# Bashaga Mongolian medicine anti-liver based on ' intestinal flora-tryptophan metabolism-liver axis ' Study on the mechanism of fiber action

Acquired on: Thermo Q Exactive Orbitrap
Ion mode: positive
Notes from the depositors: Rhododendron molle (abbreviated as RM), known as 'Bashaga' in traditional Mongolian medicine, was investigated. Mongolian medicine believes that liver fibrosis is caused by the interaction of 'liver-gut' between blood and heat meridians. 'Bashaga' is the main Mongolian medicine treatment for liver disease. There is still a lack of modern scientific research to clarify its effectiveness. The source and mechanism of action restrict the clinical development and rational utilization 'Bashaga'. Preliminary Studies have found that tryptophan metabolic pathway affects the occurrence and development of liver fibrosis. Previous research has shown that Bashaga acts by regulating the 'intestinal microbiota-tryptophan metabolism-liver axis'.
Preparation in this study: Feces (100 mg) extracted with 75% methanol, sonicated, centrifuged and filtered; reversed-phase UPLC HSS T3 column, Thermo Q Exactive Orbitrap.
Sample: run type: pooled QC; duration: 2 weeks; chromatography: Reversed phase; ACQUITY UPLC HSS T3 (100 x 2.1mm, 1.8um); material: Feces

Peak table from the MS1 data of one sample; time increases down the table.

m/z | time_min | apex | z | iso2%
546.3566 | 7.19 | 3.2e5 | - | -
374.3626 | 7.19 | 2.8e5 | - | -
547.3614 | 7.19 | 2.6e5 | - | -
714.3913 | 7.19 | 2.3e5 | - | -
255.2109 | 7.19 | 2.1e5 | - | -
612.3226 | 7.19 | 1.9e5 | - | -
381.3154 | 7.22 | 2.7e6 | 1 | -
454.3267 | 7.22 | 2.4e6 | - | -
255.2322 | 7.22 | 1.9e6 | - | -
237.2216 | 7.22 | 1.9e6 | 1 | -
219.1745 | 7.22 | 1.8e6 | - | -
165.0913 | 7.22 | 1.4e6 | - | -
282.2790 | 7.22 | 1.1e6 | - | -
409.3471 | 7.22 | 1.1e6 | 1 | -
149.1327 | 7.22 | 1.0e6 | - | -
929.5606 | 7.22 | 9.8e5 | - | -
318.7064 | 7.22 | 9.6e5 | - | -
331.2633 | 7.22 | 9.6e5 | - | -
189.1641 | 7.22 | 9.5e5 | - | -
207.1747 | 7.22 | 9.5e5 | - | -
201.1639 | 7.22 | 9.3e5 | - | -
348.2298 | 7.22 | 8.5e5 | - | -
263.2007 | 7.22 | 8.5e5 | - | -
665.4595 | 7.22 | 7.7e5 | - | -
203.1798 | 7.22 | 7.6e5 | - | -
219.2110 | 7.22 | 7.4e5 | - | -
135.1171 | 7.22 | 7.3e5 | - | -
404.2830 | 7.22 | 7.1e5 | - | -
403.3363 | 7.22 | 6.8e5 | - | -
551.2406 | 7.22 | 6.2e5 | - | -
215.1797 | 7.22 | 6.2e5 | - | -
245.1903 | 7.22 | 5.5e5 | - | -
299.2584 | 7.22 | 5.3e5 | - | -
233.1901 | 7.22 | 5.2e5 | - | -
249.1851 | 7.22 | 4.3e5 | - | -
193.1591 | 7.22 | 4.2e5 | - | -
147.1170 | 7.22 | 4.2e5 | - | -
890.4952 | 7.22 | 4.0e5 | 1 | -
287.2011 | 7.22 | 3.8e5 | - | -
273.2215 | 7.22 | 3.6e5 | - | -
314.3419 | 7.22 | 3.5e5 | - | -
205.1591 | 7.22 | 3.4e5 | - | -
513.3553 | 7.22 | 3.1e5 | - | -
289.2164 | 7.22 | 3.0e5 | - | -
187.1485 | 7.22 | 2.9e5 | - | -
515.3349 | 7.22 | 2.8e5 | - | -
191.1796 | 7.22 | 2.7e5 | - | -
251.2008 | 7.22 | 2.4e5 | - | -
226.1076 | 7.22 | 2.3e5 | - | -
268.1537 | 7.22 | 2.1e5 | - | -
309.3268 | 7.22 | 2.1e5 | - | -
316.1835 | 7.22 | 1.9e5 | - | -
644.4220 | 7.26 | 2.0e6 | 1 | -
267.1369 | 7.26 | 1.2e6 | - | -
275.1230 | 7.26 | 1.2e6 | - | -
296.6366 | 7.26 | 8.7e5 | - | -
276.1233 | 7.26 | 7.9e5 | - | -
492.2490 | 7.26 | 4.9e5 | - | -
510.2125 | 7.26 | 4.8e5 | - | -
393.2402 | 7.26 | 4.7e5 | - | -
297.6347 | 7.26 | 4.6e5 | - | -
360.2278 | 7.26 | 4.4e5 | 2 | -
504.3079 | 7.26 | 3.5e5 | - | -
389.2486 | 7.26 | 3.2e5 | - | -
508.2133 | 7.26 | 2.9e5 | - | -
649.3759 | 7.26 | 2.1e5 | - | -
277.2164 | 7.30 | 2.2e6 | 1 | -
333.2038 | 7.30 | 1.8e6 | - | -
293.2113 | 7.30 | 1.8e6 | 1 | -
295.2270 | 7.30 | 1.3e6 | - | -
683.5064 | 7.30 | 1.2e6 | 1 | -
347.2216 | 7.30 | 1.1e6 | - | -
311.2219 | 7.30 | 7.4e5 | - | -
703.3869 | 7.30 | 5.7e5 | - | -
200.2278 | 7.30 | 5.6e5 | - | -
371.2585 | 7.30 | 5.5e5 | - | -
746.4894 | 7.30 | 4.1e5 | - | -
197.1538 | 7.30 | 3.3e5 | - | -
265.2529 | 7.30 | 3.2e5 | - | -
601.3120 | 7.30 | 3.1e5 | - | -
672.4157 | 7.30 | 2.4e5 | - | -
661.4056 | 7.30 | 1.9e5 | - | -
497.3241 | 7.30 | 1.7e5 | - | -
183.1747 | 7.33 | 7.2e5 | - | -
728.4059 | 7.33 | 6.6e5 | 1 | -
325.2376 | 7.33 | 6.1e5 | - | -
407.2948 | 7.33 | 4.7e5 | - | -
491.2748 | 7.33 | 4.3e5 | - | -
425.3054 | 7.33 | 3.3e5 | - | -
658.4008 | 7.37 | 2.1e6 | 1 | 8
275.2007 | 7.37 | 8.8e5 | - | -
291.1956 | 7.37 | 5.5e5 | - | -
641.4022 | 7.37 | 5.4e5 | 1 | -
411.3624 | 7.37 | 4.9e5 | - | -
309.2061 | 7.37 | 4.8e5 | - | -
385.3466 | 7.37 | 4.1e5 | - | -
189.1276 | 7.37 | 3.6e5 | - | -
315.1937 | 7.37 | 3.3e5 | - | -
331.1883 | 7.37 | 2.5e5 | - | -
418.3400 | 7.37 | 1.9e5 | - | -
480.3088 | 7.40 | 2.1e6 | 1 | -
310.2379 | 7.40 | 4.3e5 | - | -
306.1522 | 7.40 | 3.9e5 | - | -
367.3363 | 7.40 | 2.3e5 | - | -
331.7086 | 7.40 | 2.0e5 | - | -
443.3524 | 7.44 | 2.0e6 | 1 | -
349.2352 | 7.44 | 1.3e6 | - | -
309.2426 | 7.44 | 7.0e5 | - | -
525.3553 | 7.44 | 4.1e5 | - | -
291.2320 | 7.44 | 3.7e5 | - | -
162.0552 | 7.44 | 3.0e5 | - | -
473.3262 | 7.48 | 4.4e5 | - | -
344.2797 | 7.48 | 3.4e5 | - | -
208.0607 | 7.48 | 1.7e5 | - | -
329.2688 | 7.51 | 2.4e6 | 1 | -
351.2509 | 7.51 | 2.3e6 | - | -
311.2582 | 7.51 | 1.7e6 | - | -
465.1653 | 7.51 | 1.4e6 | - | -
297.2426 | 7.51 | 1.1e6 | 1 | -
293.2477 | 7.51 | 8.7e5 | 1 | -
460.2099 | 7.51 | 7.1e5 | - | -
186.0763 | 7.51 | 4.3e5 | - | -
626.4418 | 7.51 | 3.3e5 | - | -
126.0553 | 7.51 | 3.3e5 | - | -
433.3316 | 7.51 | 2.2e5 | - | -
300.2722 | 7.51 | 2.1e5 | - | -
397.2956 | 7.51 | 1.9e5 | - | -
459.3474 | 7.55 | 1.7e6 | 1 | -
428.3738 | 7.55 | 1.7e6 | 1 | -
415.3208 | 7.55 | 1.2e6 | 1 | -
261.2215 | 7.55 | 9.7e5 | - | -
401.3417 | 7.55 | 9.1e5 | 1 | -
370.2954 | 7.55 | 6.7e5 | - | -
383.3311 | 7.55 | 6.3e5 | - | -
200.2278 | 7.55 | 5.0e5 | - | -
661.5247 | 7.55 | 4.0e5 | - | -
919.9026 | 7.55 | 3.9e5 | - | -
454.3893 | 7.55 | 3.7e5 | - | -
556.3694 | 7.55 | 3.6e5 | - | -
243.2111 | 7.55 | 3.0e5 | - | -
413.3419 | 7.55 | 3.0e5 | - | -
920.2354 | 7.55 | 2.7e5 | - | -
296.2669 | 7.55 | 2.5e5 | - | -
483.3080 | 7.55 | 2.1e5 | - | -
371.2795 | 7.59 | 1.1e6 | - | -
431.3126 | 7.59 | 9.4e5 | 1 | -
229.1437 | 7.59 | 4.7e5 | - | -
253.1800 | 7.59 | 4.1e5 | - | -
427.2844 | 7.59 | 2.2e5 | - | -
389.7504 | 7.59 | 1.8e5 | - | -
539.3196 | 7.62 | 8.5e5 | - | -
387.2896 | 7.62 | 4.6e5 | - | -
502.2906 | 7.62 | 4.2e5 | - | -
360.3626 | 7.62 | 3.7e5 | - | -
499.3261 | 7.62 | 3.6e5 | - | -
397.3103 | 7.62 | 3.6e5 | - | -
421.3095 | 7.62 | 3.3e5 | - | -
233.1539 | 7.62 | 3.2e5 | - | -
369.2794 | 7.62 | 2.0e5 | - | -
439.3208 | 7.66 | 2.4e6 | 1 | -
554.4206 | 7.66 | 9.7e5 | 1 | -
144.0658 | 7.66 | 8.9e5 | - | -
344.3525 | 7.66 | 4.6e5 | - | -
485.3248 | 7.66 | 2.4e5 | - | -
481.3293 | 7.66 | 2.1e5 | - | -
313.2738 | 7.69 | 2.4e6 | 1 | -
295.2634 | 7.69 | 1.1e6 | - | -
333.2040 | 7.69 | 9.7e5 | - | -
460.2802 | 7.69 | 7.2e5 | - | -
355.2634 | 7.69 | 6.3e5 | 1 | -
331.2844 | 7.69 | 4.6e5 | - | -
383.2946 | 7.69 | 2.0e5 | - | -
201.2353 | 7.69 | 2.0e5 | - | -
393.3149 | 7.69 | 1.9e5 | - | -
948.5371 | 7.69 | 1.7e5 | - | -
501.3035 | 7.73 | 7.9e5 | - | -
659.3538 | 7.73 | 6.8e5 | 1 | -
441.3728 | 7.73 | 6.4e5 | 1 | -
321.2426 | 7.73 | 6.1e5 | - | -
411.3262 | 7.73 | 5.7e5 | 1 | -
543.2919 | 7.73 | 5.2e5 | 1 | -
385.3468 | 7.73 | 4.8e5 | - | -
317.2689 | 7.73 | 2.6e5 | - | -
565.2738 | 7.73 | 2.4e5 | - | -
211.1119 | 7.73 | 2.2e5 | - | -
271.2269 | 7.77 | 2.0e6 | - | -
441.3369 | 7.77 | 2.0e6 | 1 | -
233.1902 | 7.77 | 1.5e6 | - | -
391.3362 | 7.77 | 1.4e6 | - | -
177.1640 | 7.77 | 1.4e6 | - | -
245.1902 | 7.77 | 1.1e6 | - | -
187.1484 | 7.77 | 9.8e5 | - | -
201.1640 | 7.77 | 9.5e5 | - | -
203.1797 | 7.77 | 9.5e5 | - | -
215.1797 | 7.77 | 9.0e5 | - | -
337.2738 | 7.77 | 8.9e5 | - | -
229.1951 | 7.77 | 4.9e5 | - | -
217.1954 | 7.77 | 4.7e5 | - | -
225.2214 | 7.77 | 4.5e5 | - | -
473.3087 | 7.77 | 4.4e5 | - | -
